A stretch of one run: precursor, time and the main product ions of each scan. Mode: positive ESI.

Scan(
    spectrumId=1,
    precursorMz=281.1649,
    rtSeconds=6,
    mzs=np.array([149.023, 150.026, 151.028, 205.085, 206.086, 207.091, 281.165]),
    intensities=np.array([571, 797, 999, 52, 83, 220, 322])
)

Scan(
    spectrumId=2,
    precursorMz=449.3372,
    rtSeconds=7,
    mzs=np.array([59.063, 88.108, 123.098, 171.149, 260.938, 300.905, 326.915, 328.931, 404.952, 449.344]),
    intensities=np.array([468, 32, 30, 62, 33, 47, 24, 24, 41, 999])
)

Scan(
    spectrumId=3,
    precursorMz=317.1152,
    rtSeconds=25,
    mzs=np.array([136.940, 218.943, 234.917, 317.115]),
    intensities=np.array([999, 427, 227, 80])
)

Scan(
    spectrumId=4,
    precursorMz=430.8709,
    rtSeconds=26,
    mzs=np.array([136.940, 234.917, 332.896, 430.874]),
    intensities=np.array([734, 999, 945, 254])
)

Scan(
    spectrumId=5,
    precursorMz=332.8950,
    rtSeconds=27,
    mzs=np.array([136.940, 234.918, 332.896]),
    intensities=np.array([999, 817, 354])
)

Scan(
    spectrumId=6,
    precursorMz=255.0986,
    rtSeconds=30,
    mzs=np.array([57.073, 97.032, 112.894, 120.095, 137.100, 153.094, 177.123, 179.105, 181.084, 195.140, 199.094, 209.161, 209.181, 237.150, 237.191, 238.112, 238.148, 255.098]),
    intensities=np.array([39, 27, 28, 41, 51, 36, 27, 36, 69, 94, 153, 44, 34, 65, 85, 42, 52, 999])
)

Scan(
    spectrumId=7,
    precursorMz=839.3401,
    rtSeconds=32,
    mzs=np.array([425.138, 453.169, 839.347]),
    intensities=np.array([465, 999, 176])
)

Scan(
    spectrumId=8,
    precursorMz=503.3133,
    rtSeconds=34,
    mzs=np.array([72.083, 88.113, 89.109, 503.313]),
    intensities=np.array([292, 108, 519, 999])
)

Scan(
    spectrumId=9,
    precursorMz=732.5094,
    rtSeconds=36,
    mzs=np.array([318.300, 453.165, 454.169, 732.499]),
    intensities=np.array([999, 281, 379, 114])
)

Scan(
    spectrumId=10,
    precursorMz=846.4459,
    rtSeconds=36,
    mzs=np.array([119.086, 281.138, 415.211, 432.237, 846.441]),
    intensities=np.array([113, 76, 999, 517, 245])
)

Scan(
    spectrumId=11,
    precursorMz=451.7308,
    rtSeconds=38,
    mzs=np.array([133.063, 416.324, 434.165]),
    intensities=np.array([999, 442, 451])
)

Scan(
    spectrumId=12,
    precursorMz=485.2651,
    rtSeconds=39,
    mzs=np.array([71.062, 284.174, 424.979, 425.119, 450.352, 468.354, 485.265]),
    intensities=np.array([315, 19, 27, 18, 24, 34, 999])
)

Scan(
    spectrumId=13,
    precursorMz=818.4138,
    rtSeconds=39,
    mzs=np.array([119.087, 387.186, 404.213, 415.212, 432.238, 818.420]),
    intensities=np.array([97, 247, 99, 999, 507, 419])
)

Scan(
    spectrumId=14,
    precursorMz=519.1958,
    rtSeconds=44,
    mzs=np.array([437.194, 459.176, 519.195]),
    intensities=np.array([999, 103, 228])
)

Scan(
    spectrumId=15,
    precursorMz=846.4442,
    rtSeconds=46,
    mzs=np.array([119.086, 281.139, 415.212, 432.240, 846.445]),
    intensities=np.array([83, 60, 999, 348, 194])
)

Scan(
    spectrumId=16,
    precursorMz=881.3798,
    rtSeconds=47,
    mzs=np.array([453.169, 467.183, 881.387]),
    intensities=np.array([274, 999, 254])
)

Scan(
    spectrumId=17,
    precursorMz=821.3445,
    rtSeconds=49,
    mzs=np.array([407.139, 407.181, 437.193, 453.167, 821.348]),
    intensities=np.array([130, 43, 72, 999, 234])
)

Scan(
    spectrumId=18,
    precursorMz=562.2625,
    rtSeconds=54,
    mzs=np.array([119.084, 130.050, 133.064, 135.080, 147.077, 147.113, 148.060, 148.114, 281.134, 397.193, 413.276, 415.220, 415.241, 419.229, 437.188, 482.396, 482.421, 504.340]),
    intensities=np.array([421, 147, 152, 125, 181, 635, 866, 113, 271, 143, 146, 999, 158, 147, 250, 158, 263, 121])
)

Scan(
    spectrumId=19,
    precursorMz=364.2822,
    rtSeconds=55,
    mzs=np.array([88.112, 329.263, 347.170, 347.272, 364.284]),
    intensities=np.array([923, 69, 52, 64, 999])
)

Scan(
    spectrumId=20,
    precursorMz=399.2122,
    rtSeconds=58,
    mzs=np.array([119.087, 175.018, 227.047, 235.151, 250.094, 287.071, 317.116, 343.131]),
    intensities=np.array([180, 57, 82, 45, 76, 188, 168, 999])
)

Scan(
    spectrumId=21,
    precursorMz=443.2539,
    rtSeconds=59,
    mzs=np.array([59.062, 119.085, 133.062, 135.077, 147.116, 263.131, 264.127, 278.952, 301.130, 305.234, 338.998, 360.958, 383.194, 398.199, 408.263, 443.256]),
    intensities=np.array([166, 103, 13, 20, 20, 16, 7, 7, 8, 8, 13, 30, 14, 32, 9, 999])
)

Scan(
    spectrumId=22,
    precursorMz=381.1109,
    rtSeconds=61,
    mzs=np.array([102.128, 103.133, 151.093, 257.970, 260.957, 299.158, 321.128, 323.217, 335.302, 336.909, 339.931, 363.205, 381.111]),
    intensities=np.array([155, 55, 14, 24, 30, 6, 7, 34, 27, 14, 27, 7, 999])
)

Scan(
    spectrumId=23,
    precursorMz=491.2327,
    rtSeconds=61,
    mzs=np.array([59.062, 286.255, 340.183, 409.179, 409.352, 456.239, 474.241, 491.234]),
    intensities=np.array([175, 8, 8, 13, 10, 34, 14, 999])
)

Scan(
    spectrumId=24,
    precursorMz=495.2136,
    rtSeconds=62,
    mzs=np.array([125.000, 184.073, 185.075, 435.149, 435.176, 477.317, 495.212]),
    intensities=np.array([10, 205, 55, 18, 13, 21, 999])
)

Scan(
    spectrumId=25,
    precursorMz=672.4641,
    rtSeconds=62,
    mzs=np.array([274.275, 275.275, 531.374, 599.269, 655.317]),
    intensities=np.array([999, 79, 64, 54, 283])
)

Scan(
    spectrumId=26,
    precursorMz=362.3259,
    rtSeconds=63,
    mzs=np.array([105.037, 105.072, 131.084, 233.009, 241.988, 241.997, 251.145, 256.258, 260.969, 270.280, 300.289, 309.238, 327.165, 327.253, 345.185, 345.218, 345.271, 362.327]),
    intensities=np.array([22, 22, 36, 11, 21, 28, 82, 42, 11, 66, 141, 28, 19, 84, 109, 21, 20, 999])
)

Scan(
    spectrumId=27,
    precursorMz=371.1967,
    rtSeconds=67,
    mzs=np.array([59.062, 157.099, 175.016, 185.132, 221.155, 268.260, 275.279, 313.322, 315.138, 353.225, 353.257, 371.195]),
    intensities=np.array([964, 57, 40, 55, 60, 40, 91, 54, 67, 43, 48, 999])
)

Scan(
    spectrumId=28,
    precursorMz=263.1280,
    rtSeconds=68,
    mzs=np.array([69.036, 82.998, 95.050, 101.009, 107.086, 119.087, 132.135, 135.076, 143.018, 143.055, 161.034, 171.120, 203.032, 203.075, 203.108, 204.094, 245.205, 246.103]),
    intensities=np.array([489, 963, 410, 999, 217, 573, 242, 440, 955, 715, 213, 220, 419, 479, 569, 541, 395, 198])
)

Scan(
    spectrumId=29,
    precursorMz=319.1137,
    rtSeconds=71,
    mzs=np.array([72.087, 98.975, 109.101, 161.053, 175.998, 231.145, 231.257, 240.985, 257.262, 257.273, 266.260, 277.970, 284.175, 284.259, 284.273, 301.208, 302.279, 319.117]),
    intensities=np.array([15, 13, 9, 17, 12, 13, 13, 115, 38, 71, 28, 7, 15, 22, 58, 23, 23, 999])
)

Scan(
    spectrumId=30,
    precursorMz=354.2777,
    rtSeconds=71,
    mzs=np.array([87.043, 88.113, 98.978, 103.080, 151.145, 174.061, 196.137, 197.124, 294.930, 301.246, 337.238, 337.284, 354.274]),
    intensities=np.array([84, 792, 36, 61, 59, 47, 67, 101, 82, 42, 110, 607, 999])
)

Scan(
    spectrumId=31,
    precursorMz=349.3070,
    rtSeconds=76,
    mzs=np.array([59.062, 71.060, 88.115, 136.059, 137.063, 149.021, 161.056, 181.070, 227.011, 255.083, 265.172, 266.127, 266.150, 314.140, 331.948, 332.288, 349.306]),
    intensities=np.array([655, 79, 26, 203, 223, 57, 36, 38, 57, 30, 61, 61, 61, 50, 34, 86, 999])
)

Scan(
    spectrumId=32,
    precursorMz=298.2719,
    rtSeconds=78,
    mzs=np.array([59.062, 93.073, 136.927, 149.024, 150.026, 151.027, 151.040, 193.111, 207.085, 239.129, 250.258, 256.966, 262.251, 263.236, 263.251, 280.263, 281.168, 281.210]),
    intensities=np.array([65, 53, 72, 145, 260, 268, 51, 44, 45, 44, 50, 336, 42, 56, 47, 999, 183, 82])
)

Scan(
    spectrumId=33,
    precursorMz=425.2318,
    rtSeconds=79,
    mzs=np.array([85.031, 99.042, 105.068, 119.084, 133.065, 135.081, 141.087, 157.099, 177.129, 203.115, 246.235, 249.114, 291.157, 365.161, 366.273, 367.226, 408.308, 425.228]),
    intensities=np.array([278, 64, 74, 140, 999, 307, 426, 60, 160, 68, 50, 151, 600, 92, 122, 123, 97, 895])
)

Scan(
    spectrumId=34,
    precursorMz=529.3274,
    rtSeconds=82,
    mzs=np.array([59.062, 251.257, 297.193, 339.300, 340.299, 387.064, 428.251, 494.298, 512.307, 512.330, 527.653, 529.328]),
    intensities=np.array([115, 8, 18, 9, 86, 20, 5, 6, 26, 6, 18, 999])
)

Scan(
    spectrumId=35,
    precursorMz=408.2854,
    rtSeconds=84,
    mzs=np.array([149.023, 167.028, 175.016, 195.124, 223.057, 251.051, 299.082, 334.103, 335.091, 335.110, 373.168, 373.228, 391.156, 391.172, 391.210, 391.293, 391.350, 408.291]),
    intensities=np.array([180, 54, 25, 29, 28, 37, 32, 25, 34, 94, 36, 67, 83, 64, 64, 236, 28, 999])
)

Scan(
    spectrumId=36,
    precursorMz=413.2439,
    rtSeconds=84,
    mzs=np.array([59.063, 69.035, 88.112, 119.086, 133.064, 135.075, 222.132, 266.995, 279.123, 279.135, 372.179, 395.174]),
    intensities=np.array([999, 79, 45, 157, 483, 56, 143, 117, 240, 200, 92, 143])
)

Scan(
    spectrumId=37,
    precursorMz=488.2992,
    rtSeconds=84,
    mzs=np.array([119.087, 133.062, 135.081, 147.080, 195.120, 295.124, 359.199, 359.221, 391.323, 391.347, 408.362, 415.218, 429.246, 453.323, 470.412, 471.278, 471.325, 471.361]),
    intensities=np.array([496, 112, 184, 82, 177, 58, 64, 80, 175, 396, 145, 916, 70, 90, 55, 999, 266, 137])
)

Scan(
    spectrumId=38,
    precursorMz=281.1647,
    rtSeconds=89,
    mzs=np.array([123.034, 149.022, 150.026, 151.026, 205.083, 206.089, 207.093, 281.169]),
    intensities=np.array([55, 438, 729, 999, 50, 106, 182, 271])
)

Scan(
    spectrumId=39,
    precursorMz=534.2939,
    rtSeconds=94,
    mzs=np.array([104.107, 184.076, 475.224, 532.614, 534.301]),
    intensities=np.array([40, 13, 285, 15, 999])
)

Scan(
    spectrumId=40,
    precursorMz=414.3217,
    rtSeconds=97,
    mzs=np.array([121.065, 133.085, 165.091, 247.207, 271.153, 291.230, 397.295, 414.326]),
    intensities=np.array([122, 49, 108, 49, 819, 47, 999, 752])
)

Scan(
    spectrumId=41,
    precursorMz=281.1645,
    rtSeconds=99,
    mzs=np.array([122.032, 149.023, 150.026, 151.027, 206.090, 207.094]),
    intensities=np.array([48, 620, 805, 999, 60, 176])
)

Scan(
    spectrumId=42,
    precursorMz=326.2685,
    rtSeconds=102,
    mzs=np.array([57.075, 71.087, 89.065, 95.051, 121.064, 165.095, 183.101, 186.218, 284.201, 285.165, 285.177, 309.119, 309.222, 309.246, 326.266]),
    intensities=np.array([44, 90, 81, 45, 165, 55, 999, 150, 44, 197, 50, 46, 116, 159, 869])
)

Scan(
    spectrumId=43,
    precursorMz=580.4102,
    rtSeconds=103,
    mzs=np.array([184.073, 301.141, 302.142, 302.308, 522.354]),
    intensities=np.array([241, 427, 377, 152, 999])
)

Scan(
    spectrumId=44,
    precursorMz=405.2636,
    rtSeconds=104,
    mzs=np.array([59.063, 71.088, 89.119, 109.099, 127.112, 149.021, 296.675, 388.227, 396.300]),
    intensities=np.array([357, 294, 329, 242, 262, 566, 999, 229, 693])
)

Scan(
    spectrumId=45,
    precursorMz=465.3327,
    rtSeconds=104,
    mzs=np.array([59.063, 235.148, 301.140, 331.136, 465.330]),
    intensities=np.array([313, 95, 15, 32, 999])
)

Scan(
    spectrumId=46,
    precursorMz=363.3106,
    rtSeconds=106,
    mzs=np.array([89.057, 133.086, 149.029, 177.112, 195.121, 197.133, 251.048, 281.175, 303.162, 310.251, 328.261, 363.307]),
    intensities=np.array([146, 230, 44, 63, 999, 50, 222, 70, 228, 84, 108, 885])
)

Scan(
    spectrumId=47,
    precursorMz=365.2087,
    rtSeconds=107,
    mzs=np.array([59.061, 149.026, 151.095, 152.096, 169.103, 244.151, 282.993, 305.192, 320.293, 347.286, 348.293]),
    intensities=np.array([468, 91, 46, 46, 194, 436, 188, 195, 999, 694, 208])
)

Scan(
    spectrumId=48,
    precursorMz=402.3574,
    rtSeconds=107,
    mzs=np.array([146.027, 209.075, 283.262, 299.255, 299.280, 343.191, 384.321, 385.266, 402.356]),
    intensities=np.array([36, 33, 682, 29, 37, 66, 44, 28, 999])
)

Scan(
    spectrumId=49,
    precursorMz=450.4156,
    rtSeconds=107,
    mzs=np.array([59.065, 88.112, 133.084, 239.155, 271.249, 433.134, 433.153, 433.252, 433.290, 433.346, 450.416]),
    intensities=np.array([48, 535, 30, 41, 43, 41, 206, 177, 55, 124, 999])
)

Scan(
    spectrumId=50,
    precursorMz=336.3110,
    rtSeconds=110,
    mzs=np.array([89.060, 133.084, 151.096, 319.286, 336.315]),
    intensities=np.array([203, 72, 999, 515, 521])
)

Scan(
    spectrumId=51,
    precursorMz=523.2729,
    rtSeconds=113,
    mzs=np.array([59.063, 86.098, 104.107, 125.003, 184.074, 185.078, 340.297, 505.344, 521.588, 521.690, 523.270]),
    intensities=np.array([141, 15, 35, 17, 209, 44, 19, 128, 13, 18, 999])
)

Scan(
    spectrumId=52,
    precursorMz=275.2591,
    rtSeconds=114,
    mzs=np.array([89.065, 98.976, 113.961, 155.085, 247.174, 256.962, 257.191, 257.252, 257.273, 258.162, 258.217]),
    intensities=np.array([278, 244, 419, 244, 462, 999, 629, 629, 786, 473, 158])
)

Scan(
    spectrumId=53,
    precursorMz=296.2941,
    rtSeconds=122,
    mzs=np.array([149.023, 205.085, 279.159]),
    intensities=np.array([999, 203, 178])
)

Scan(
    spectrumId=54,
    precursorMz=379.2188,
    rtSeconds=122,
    mzs=np.array([100.110, 101.109, 232.074, 250.080, 319.196, 379.217]),
    intensities=np.array([63, 49, 141, 87, 999, 127])
)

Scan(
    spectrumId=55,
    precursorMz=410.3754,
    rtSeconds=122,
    mzs=np.array([59.063, 88.111, 132.142, 279.158, 309.272, 352.307, 410.373]),
    intensities=np.array([191, 11, 45, 9, 14, 15, 999])
)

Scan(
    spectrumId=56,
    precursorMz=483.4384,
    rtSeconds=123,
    mzs=np.array([89.060, 133.086, 134.089, 177.112, 178.116, 239.149, 283.176, 284.179, 466.381]),
    intensities=np.array([162, 290, 80, 157, 62, 43, 999, 896, 682])
)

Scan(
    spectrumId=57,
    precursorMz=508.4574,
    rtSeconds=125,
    mzs=np.array([88.113, 147.022, 322.034, 323.027, 323.040, 367.305, 377.087, 378.082, 378.105, 379.098, 379.127, 434.159, 435.162, 490.220, 491.221, 508.457]),
    intensities=np.array([263, 61, 153, 129, 80, 161, 224, 96, 288, 595, 136, 243, 467, 99, 999, 935])
)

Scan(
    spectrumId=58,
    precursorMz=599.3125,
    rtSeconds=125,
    mzs=np.array([69.047, 111.096, 119.087, 133.068, 163.108, 163.120, 219.173, 263.122, 364.183, 397.209, 411.173, 470.231, 526.275, 526.292, 531.269, 531.291, 597.473, 599.307]),
    intensities=np.array([91, 20, 59, 35, 73, 38, 142, 52, 49, 71, 70, 386, 72, 49, 420, 136, 21, 999])
)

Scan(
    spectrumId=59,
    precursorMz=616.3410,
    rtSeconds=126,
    mzs=np.array([86.072, 133.084, 134.090, 177.106, 416.255, 417.254, 531.285, 599.449, 616.346]),
    intensities=np.array([79, 26, 9, 10, 23, 46, 43, 83, 999])
)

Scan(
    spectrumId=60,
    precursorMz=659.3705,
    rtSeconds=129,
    mzs=np.array([87.055, 129.101, 129.137, 659.367]),
    intensities=np.array([144, 784, 58, 999])
)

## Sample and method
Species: Homo sapiens
Sample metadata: strain: HuH-7_Lok; time: 24 hours; genotype: TM6SF2 E167K overexpression; medium: delipidated serum DMEM; treatment: BSA-oleic acid; dose: 200 uM; method: positive mode QTOF; material: cells
Project: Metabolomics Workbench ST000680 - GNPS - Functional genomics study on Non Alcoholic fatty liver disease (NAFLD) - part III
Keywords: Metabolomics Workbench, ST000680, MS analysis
